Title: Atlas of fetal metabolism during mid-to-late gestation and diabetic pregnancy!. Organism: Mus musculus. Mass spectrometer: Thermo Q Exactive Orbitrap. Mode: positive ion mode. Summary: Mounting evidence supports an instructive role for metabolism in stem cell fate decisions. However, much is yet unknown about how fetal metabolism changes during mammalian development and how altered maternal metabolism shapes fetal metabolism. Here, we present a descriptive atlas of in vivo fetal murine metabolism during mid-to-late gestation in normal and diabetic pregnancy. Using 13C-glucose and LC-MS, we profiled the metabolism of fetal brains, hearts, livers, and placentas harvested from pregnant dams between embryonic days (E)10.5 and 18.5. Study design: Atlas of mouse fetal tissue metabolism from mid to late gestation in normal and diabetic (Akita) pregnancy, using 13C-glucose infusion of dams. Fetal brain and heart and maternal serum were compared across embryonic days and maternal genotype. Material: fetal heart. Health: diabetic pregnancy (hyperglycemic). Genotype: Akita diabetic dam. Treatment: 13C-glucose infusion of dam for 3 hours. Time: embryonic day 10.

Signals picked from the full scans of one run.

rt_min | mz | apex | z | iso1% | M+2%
25.13 | 230.2483 | 6.5e4 | 1 | 15 | -
25.13 | 247.2270 | 4.5e3 | - | - | -
25.13 | 257.2224 | 4.4e3 | - | - | -
25.19 | 171.1071 | 6.8e3 | - | - | -
25.19 | 251.1281 | 4.8e3 | - | - | -
25.19 | 230.2116 | 4.6e3 | - | - | -
25.25 | 280.1548 | 4.3e3 | - | - | -
25.31 | 171.1207 | 6.3e3 | - | - | -
25.37 | 212.1316 | 1.5e4 | - | - | -
25.44 | 409.2452 | 7.0e3 | - | - | -
25.44 | 309.1813 | 4.5e3 | - | - | -
25.50 | 212.1052 | 2.2e4 | - | - | -
25.56 | 228.2690 | 1.1e4 | - | - | -
25.56 | 140.0710 | 4.3e3 | - | - | -
25.61 | 202.2170 | 3.6e4 | 1 | 13 | -
25.61 | 171.1728 | 1.0e4 | - | - | -
25.61 | 198.0016 | 4.9e3 | - | - | -
25.68 | 212.0589 | 1.5e4 | - | - | -
25.68 | 204.1601 | 4.5e3 | - | - | -
25.68 | 294.1340 | 4.4e3 | - | - | -
25.79 | 117.1392 | 4.5e3 | - | - | -
25.79 | 324.1447 | 4.3e3 | - | - | -
25.86 | 212.1276 | 2.3e4 | - | - | -
25.86 | 212.0740 | 7.5e3 | - | - | -
26.04 | 187.2254 | 5.0e3 | - | - | -
26.04 | 251.1280 | 4.4e3 | - | - | -
26.04 | 452.3953 | 4.3e3 | - | - | -
26.09 | 212.0819 | 1.0e4 | - | - | -
26.09 | 200.2377 | 7.0e3 | - | - | -
26.09 | 213.1963 | 6.8e3 | - | - | -
26.16 | 214.2171 | 1.1e4 | - | - | -
26.21 | 174.1857 | 7.9e3 | - | - | -
26.27 | 158.1908 | 2.5e4 | - | - | -
26.39 | 212.1308 | 2.8e4 | - | - | -
26.39 | 212.0583 | 1.2e4 | - | - | -
26.45 | 186.2222 | 4.1e4 | - | - | -
26.45 | 171.1381 | 1.8e4 | - | - | -
26.45 | 268.1547 | 4.7e3 | - | - | -
26.45 | 376.3426 | 4.3e3 | - | - | -
26.57 | 536.1661 | 4.3e3 | - | - | -
